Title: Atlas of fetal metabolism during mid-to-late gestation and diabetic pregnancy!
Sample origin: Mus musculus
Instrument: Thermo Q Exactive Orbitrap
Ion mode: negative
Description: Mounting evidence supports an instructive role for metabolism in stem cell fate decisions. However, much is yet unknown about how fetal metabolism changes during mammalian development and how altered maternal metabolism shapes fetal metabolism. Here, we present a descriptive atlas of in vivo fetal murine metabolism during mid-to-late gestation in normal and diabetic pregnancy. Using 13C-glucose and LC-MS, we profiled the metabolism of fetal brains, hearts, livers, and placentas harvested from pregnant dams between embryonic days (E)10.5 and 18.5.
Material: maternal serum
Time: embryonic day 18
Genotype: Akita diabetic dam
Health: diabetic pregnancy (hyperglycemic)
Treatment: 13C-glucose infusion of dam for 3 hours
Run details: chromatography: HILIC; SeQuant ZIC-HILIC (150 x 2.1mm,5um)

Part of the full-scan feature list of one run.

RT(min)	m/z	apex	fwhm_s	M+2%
9.09	96.9784	5.0e5	29	-
9.09	133.0530	4.7e5	25	-
9.09	132.9730	3.5e5	22	-
9.09	385.9878	2.2e5	19	-
9.09	608.8352	1.6e5	26	-
9.09	163.0232	9.5e4	57	-
9.09	172.0235	7.5e4	25	-
9.09	135.0606	5.4e4	22	-
9.09	424.0468	4.6e4	19	-
9.09	154.0856	3.4e4	70	-
9.09	136.0647	3.1e4	19	-
9.09	456.9590	2.9e4	13	-
9.09	184.8946	2.6e4	25	-
9.09	512.8598	2.0e4	19	-
9.09	134.9237	1.9e4	25	-
9.09	200.0018	1.8e4	44	-
9.14	288.0113	4.0e5	19	-
9.14	328.9725	2.7e5	22	-
9.14	71.0122	2.4e5	25	-
9.14	275.0206	2.3e5	13	-
9.14	118.0120	1.7e5	22	-
9.14	238.9756	1.7e5	16	-
9.14	133.9993	1.6e5	19	-
9.14	133.9738	1.2e5	16	-
9.14	276.0236	1.0e5	13	-
9.14	96.9610	8.8e4	35	-
9.14	134.0212	8.2e4	19	-
9.14	129.9985	7.4e4	32	-
9.14	295.0036	6.8e4	48	-
9.14	72.9914	6.1e4	25	-
9.14	504.0089	5.9e4	35	-
9.14	137.0233	5.7e4	25	-
9.14	428.8539	5.7e4	32	-
9.14	237.9792	5.5e4	13	-
9.14	233.9998	5.5e4	16	-
9.14	194.9630	4.6e4	19	-
9.14	194.9248	4.2e4	22	-
9.14	152.0337	4.1e4	86	-
9.14	182.9499	4.0e4	22	-
9.14	406.0322	3.7e4	38	-
9.14	93.0161	3.6e4	85	-
9.14	146.0442	3.5e4	16	-
9.14	585.0107	3.2e4	26	-
9.14	105.0540	3.0e4	76	-
9.14	730.7535	2.9e4	22	-
9.14	166.5225	2.6e4	41	-
9.14	265.0416	2.1e4	16	-
9.20	132.9712	5.4e5	13	-
9.20	96.9578	5.3e5	29	-
9.20	133.0300	5.1e5	25	-
9.20	133.0228	1.7e5	19	-
9.20	133.9755	1.2e5	16	-
9.20	534.8017	8.8e4	35	-
9.20	96.9746	8.4e4	22	-
9.20	96.9624	7.4e4	26	-
9.20	505.9859	7.2e4	19	-
9.20	133.0207	7.2e4	19	-
9.20	134.9784	6.4e4	16	-
9.20	526.8301	4.5e4	26	-
9.20	136.0057	4.5e4	19	-
9.20	186.1122	3.8e4	58	-
9.20	330.8778	3.8e4	32	-
9.20	374.9457	3.5e4	12	-
9.20	628.9278	3.2e4	15	-
9.25	314.9039	4.0e5	38	-
9.25	510.9921	2.9e5	38	-
9.25	96.9934	2.5e5	19	-
9.25	133.0020	1.2e5	19	-
9.25	704.9567	1.1e5	38	-
9.25	132.9912	1.1e5	19	-
9.25	134.0338	1.1e5	22	-
9.25	182.8989	9.3e4	54	-
9.25	96.9757	8.8e4	70	-
9.25	530.9513	7.6e4	25	-
9.25	632.7792	6.7e4	32	-
9.25	135.0369	5.9e4	25	-
9.25	115.0346	4.1e4	19	-
9.25	351.1181	3.7e4	19	-
9.25	276.9694	3.6e4	19	-
9.25	273.0393	2.9e4	15	-
9.25	802.9340	2.8e4	19	-
9.25	134.0051	2.7e4	15	-
9.25	622.9582	2.6e4	32	-
9.30	132.9966	5.4e5	22	-
9.30	183.0279	1.3e5	86	-
9.30	349.0200	1.1e5	16	-
9.30	402.9665	8.9e4	16	-
9.30	346.9914	8.0e4	25	-
9.30	413.0152	7.6e4	28	-
9.30	198.9163	6.6e4	38	-
9.30	244.9747	5.2e4	19	-
9.30	532.8393	4.4e4	22	-
9.30	726.9391	4.3e4	22	-
9.30	458.8507	3.5e4	32	-
9.30	299.1543	3.3e4	41	-
9.30	630.8155	3.2e4	29	-
9.30	252.9718	3.0e4	15	-
9.30	137.9800	2.9e4	19	-
9.30	272.9460	2.7e4	16	-
9.35	304.9901	4.5e5	16	-
9.35	307.1498	3.6e5	19	11
9.35	216.9269	2.7e5	38	-
9.35	509.0033	2.3e5	32	-
9.35	174.9453	2.1e5	44	-
9.35	606.9802	1.9e5	25	15
9.35	469.0269	1.8e5	19	-
9.35	313.1700	1.5e5	19	-
9.35	467.0112	1.0e5	16	-
9.35	335.1558	9.8e4	19	-
9.35	135.0120	9.2e4	16	-
9.35	293.1340	7.6e4	22	-
9.35	628.9629	6.5e4	16	-
9.35	426.9121	5.7e4	13	-
9.35	207.0924	5.5e4	16	-
9.35	454.8365	4.6e4	22	-
9.35	189.0500	4.3e4	16	-
9.35	336.8857	4.1e4	16	-
9.35	182.9452	3.9e4	19	-
9.35	232.9010	3.1e4	22	-
9.35	310.1598	2.9e4	13	-
9.35	356.8601	2.8e4	13	-
9.35	187.1071	2.5e4	16	-
9.35	394.8443	2.4e4	12	-
9.35	570.9593	2.1e4	16	-
9.35	269.2475	1.6e4	13	-
9.40	415.0347	3.5e5	13	-
9.40	423.0203	1.9e5	16	-
9.40	289.1140	1.2e5	13	-
9.40	139.0414	1.1e5	16	-
9.40	261.0715	1.1e5	19	-
9.40	346.9458	9.8e4	13	-
9.40	432.9746	9.2e4	28	-
9.40	213.0331	8.3e4	16	-
9.40	433.0091	8.0e4	16	-
9.40	258.9767	7.9e4	13	-
9.40	530.9853	7.5e4	13	-
9.40	210.0234	7.5e4	16	-
9.40	405.1257	6.5e4	13	-
9.40	134.9875	6.1e4	13	-
9.40	422.0243	5.6e4	13	-
9.40	217.9748	4.8e4	13	-
9.40	128.9836	3.4e4	13	-
9.40	341.1754	3.4e4	13	-
9.40	236.9866	3.1e4	13	-
9.40	532.9743	3.0e4	13	-
9.40	666.2144	2.8e4	13	-
9.40	117.0540	2.5e4	54	-
9.46	223.0445	1.9e5	16	-
9.46	341.1073	1.5e5	13	-
9.46	439.0167	1.1e5	16	-
9.46	152.9845	8.0e4	16	-
9.46	207.0470	7.0e4	13	-
9.46	184.9883	4.8e4	28	-
9.46	176.5015	3.6e4	25	-
9.51	431.0146	2.9e5	10	-
9.51	449.0247	1.9e5	10	-
9.51	135.0697	9.2e4	19	-
9.51	134.9853	5.5e4	16	-
9.56	351.0142	2.4e5	28	-
9.56	368.0583	1.5e5	16	-
9.56	449.1511	1.4e5	22	-
9.56	135.0108	1.2e5	31	-
9.56	246.9907	9.9e4	25	-
9.61	86.0227	3.8e5	19	-
9.61	352.0136	2.7e5	25	-
9.61	607.1317	2.5e5	38	-
9.61	87.0303	1.6e5	22	-
9.61	145.0114	1.5e5	22	-
9.61	497.0437	9.0e4	32	-
9.66	201.0865	5.3e5	22	-
9.66	720.0570	5.2e5	22	18
9.66	158.0442	4.4e5	22	-
9.66	277.0666	4.2e5	19	-
9.66	231.0607	4.1e5	22	-
9.66	116.0336	4.1e5	28	-
9.66	132.0285	3.7e5	28	-
9.66	173.0552	3.7e5	22	-
9.66	159.1122	3.5e5	22	-
9.66	215.0661	3.0e5	32	-
9.66	157.0602	3.0e5	19	-
9.66	100.0387	2.9e5	28	-
9.66	84.0075	2.6e5	495	-
9.66	157.0966	2.4e5	25	-
9.66	913.2152	2.3e5	16	-
9.66	185.0553	2.0e5	25	-
9.66	245.0774	2.0e5	16	-
9.66	73.0213	1.8e5	28	-
9.66	171.0761	1.8e5	22	-
9.66	243.5065	1.6e5	35	-
9.66	98.0230	1.5e5	28	-
9.66	182.9877	1.5e5	47	-
9.66	228.0743	1.3e5	16	-
9.66	123.5400	1.3e5	25	-
9.66	259.0213	1.2e5	29	-
9.66	626.0948	1.1e5	28	-
9.66	189.0865	8.9e4	28	-
9.66	176.9987	8.7e4	19	-
9.66	640.0919	8.6e4	35	-
9.66	175.5022	7.4e4	35	-
9.72	222.4830	4.6e5	32	-
9.72	123.0263	3.2e5	16	-
9.72	348.0000	3.1e5	35	-
9.72	203.1023	2.9e5	38	-
9.72	102.0179	2.6e5	25	-
9.72	123.0774	2.3e5	19	-
9.72	477.0746	2.2e5	38	-
9.72	501.1193	1.8e5	29	-
9.72	132.0467	1.7e5	25	-
9.72	199.9679	1.7e5	28	-
9.72	201.0504	1.6e5	19	-
9.72	583.3213	1.6e5	22	-
9.72	182.9353	1.6e5	105	-
9.72	115.0258	1.5e5	25	-
9.72	247.0556	1.4e5	19	-
9.72	145.5570	1.4e5	25	-
9.72	249.0715	1.3e5	22	-
9.72	636.0836	1.3e5	28	-
9.72	175.0026	1.1e5	25	-
9.72	233.0765	1.1e5	28	-
9.72	583.5450	1.0e5	35	-
9.72	159.0760	9.3e4	28	-
9.77	291.0044	5.0e5	19	-
9.77	291.1254	4.4e5	25	-
9.77	129.0652	2.0e5	19	-
9.77	123.0048	1.8e5	22	-
9.77	173.4953	1.4e5	25	-
9.77	141.0652	1.4e5	22	-
9.77	582.7981	1.2e5	22	-
9.77	145.0486	1.2e5	13	-
9.77	329.0381	8.9e4	41	-
9.77	91.2421	8.8e4	28	-
9.82	274.1408	2.1e5	22	-
9.82	185.9977	1.1e5	28	-
9.82	162.9563	8.7e4	443	-
9.87	665.2132	4.3e5	28	-
9.87	145.0843	2.4e5	22	-
9.87	248.0965	9.7e4	25	-
9.93	145.0430	2.9e5	16	-
9.93	291.1560	1.4e5	13	-
9.93	146.0442	6.5e4	26	-
9.93	239.0585	5.0e4	187	-
9.98	168.9796	2.4e5	19	-
9.98	201.1343	1.4e5	26	-
9.98	118.9970	1.1e5	29	-
9.98	102.0544	7.6e4	400	-
10.04	165.0388	4.7e5	19	-
10.04	313.0029	2.2e5	16	-
10.09	897.2411	3.7e5	29	-
10.09	307.1502	1.6e5	35	-
10.09	182.9370	1.4e5	29	-
10.09	96.9561	1.3e5	39	-
10.09	257.9909	1.3e5	29	-
10.09	261.0010	1.3e5	23	-
10.09	358.9541	1.2e5	16	-
10.09	90.0262	6.9e4	281	-
10.09	794.2577	6.4e4	13	-
10.09	255.0903	6.4e4	26	-
10.09	91.0205	6.2e4	399	-
10.09	129.0540	5.2e4	393	-
10.09	182.9295	4.4e4	16	-
10.09	161.0439	4.2e4	389	-
10.09	282.0063	4.1e4	16	-
10.09	113.0228	3.6e4	135	-
10.09	135.0193	3.0e4	13	-
10.14	431.0147	2.8e5	19	-
10.14	703.1294	2.6e5	13	-
10.14	449.0245	1.8e5	19	-
10.14	175.0230	1.7e5	29	-
10.14	291.0217	1.5e5	10	-
10.14	611.1417	1.5e5	16	-
10.14	236.0223	1.0e5	19	-
10.14	661.0936	6.5e4	13	-
10.14	473.0320	5.3e4	13	-
10.14	182.9794	5.0e4	19	-
10.14	305.0679	4.4e4	13	-
10.14	195.0496	4.1e4	32	-
10.14	205.1583	2.8e4	33	-
10.14	94.9544	1.9e4	29	-
10.14	112.0388	1.6e4	33	-
10.19	351.0556	4.1e5	13	-
10.19	411.0409	2.2e5	13	-
10.19	254.8718	6.3e4	16	-
10.19	259.0125	4.5e4	13	-
10.19	210.9708	3.7e4	13	-
10.19	118.9499	3.7e4	13	-
10.19	176.9331	2.9e4	29	-
10.19	179.0544	2.9e4	373	-
10.19	224.0815	2.8e4	33	-
10.19	182.9493	2.7e4	29	-
10.19	96.9424	1.9e4	29	-
10.25	411.0305	3.7e5	13	-
10.25	216.9172	1.2e5	13	-
10.25	365.1182	8.0e4	16	-
10.25	194.9445	8.0e4	29	-
10.25	304.9809	6.7e4	10	-
10.25	98.9652	6.2e4	370	-
10.25	270.9241	5.6e4	10	-
10.25	174.9454	5.3e4	13	-
10.25	166.9737	4.0e4	23	-
10.25	186.9637	3.6e4	19	-
10.25	255.0859	3.4e4	20	-
10.25	103.0021	3.2e4	376	-
10.25	114.9564	2.3e4	370	-
10.25	325.1829	1.9e4	26	-
10.25	249.1487	1.9e4	19	-
10.25	709.1095	1.7e4	16	-
10.25	230.9848	1.5e4	26	-
10.25	470.2041	1.5e4	23	-
10.25	116.9054	1.4e4	23	-
10.30	306.9965	8.2e4	13	-
10.30	96.9460	7.5e4	30	-
10.30	628.9463	5.6e4	16	-
10.35	174.9358	3.8e5	23	-
10.35	194.8948	3.3e5	20	-
10.35	96.9477	3.3e5	20	-
10.35	138.9690	2.8e5	16	-
10.35	96.9834	2.5e5	23	-
10.35	129.0176	2.4e5	10	-
10.35	194.9972	2.4e5	23	-
10.35	216.9798	2.1e5	23	-
10.35	96.9616	1.2e5	13	-
10.35	182.9540	1.1e5	49	-
10.35	96.9773	5.9e4	19	-
10.35	525.9298	4.2e4	23	-
10.35	374.8517	3.2e4	23	-
10.35	196.9504	2.9e4	16	-
10.35	175.9356	2.6e4	16	-
10.35	136.9509	2.6e4	20	-
10.35	334.8688	1.9e4	20	-
10.35	721.8662	1.8e4	13	-
10.41	292.8938	2.3e5	16	-
10.41	176.9154	2.2e5	20	-
10.41	254.8931	2.2e5	20	-
10.41	97.9578	2.0e5	23	-
10.41	412.8411	2.0e5	16	-
10.41	316.8711	1.8e5	20	-
10.41	307.0770	1.6e5	20	-
10.41	330.8493	1.5e5	16	-
10.41	254.9026	1.3e5	33	-
10.41	503.9802	1.1e5	16	-
10.41	183.9976	9.4e4	36	-
10.41	405.0438	8.0e4	20	-
10.41	79.9555	7.9e4	20	-
10.41	232.9749	7.6e4	26	-
10.41	198.9177	7.2e4	20	-
10.41	338.8528	6.6e4	23	-
10.41	469.2014	6.2e4	33	-
10.41	236.8825	5.9e4	16	-
10.41	198.9259	5.9e4	16	-
10.41	184.9322	5.1e4	65	-
10.41	252.9136	4.5e4	20	-
10.41	218.9119	4.5e4	26	-
10.41	428.8156	4.3e4	16	-
10.41	412.8524	4.2e4	20	-
10.41	352.8697	3.7e4	20	-
10.41	315.8745	3.5e4	20	-
10.41	368.0074	3.4e4	26	-
10.41	414.8374	3.3e4	20	-
10.41	525.9606	3.0e4	23	-
10.41	316.8797	3.0e4	20	-
10.41	332.8457	2.7e4	13	-
10.41	182.9760	2.6e4	26	-
10.41	367.0086	2.5e4	33	-
10.41	358.8661	2.4e4	13	-
10.41	197.9212	2.4e4	16	-
10.41	272.9037	2.4e4	16	-
10.41	554.1201	2.4e4	23	-
10.41	256.8890	2.1e4	16	-
10.41	196.9949	2.0e4	16	-
10.41	220.1456	2.0e4	26	-
10.41	141.0177	1.5e4	273	-
10.46	336.8573	4.5e5	30	-
10.46	194.8974	3.2e5	13	-
10.46	96.9327	3.0e5	16	-
10.46	194.8527	2.8e5	16	-
10.46	369.0038	2.4e5	39	7
10.46	434.8228	2.4e5	20	-
10.46	218.9037	2.3e5	30	-
10.46	232.8819	2.1e5	33	-
10.46	96.9619	2.0e5	16	-
10.46	406.0133	1.9e5	30	-
10.46	182.8959	1.3e5	29	-
10.46	456.8054	9.3e4	26	-
10.46	466.9698	6.9e4	23	-
10.46	96.9519	5.2e4	20	-
10.46	450.7968	4.8e4	20	-
10.46	96.9445	4.6e4	23	-
10.46	374.8413	4.5e4	20	-
10.46	217.9076	4.5e4	30	-
10.46	436.8190	4.2e4	20	-
10.46	623.9304	2.8e4	16	-
10.46	254.2478	2.7e4	131	-
10.46	171.0648	2.6e4	36	-
10.46	186.1126	2.6e4	29	-
10.46	488.9519	2.6e4	23	-
10.46	554.7723	2.3e4	17	-
10.46	276.8749	1.8e4	16	-
10.46	576.7554	1.8e4	17	-
10.46	110.0231	1.8e4	191	-
10.52	176.0178	4.2e5	17	-
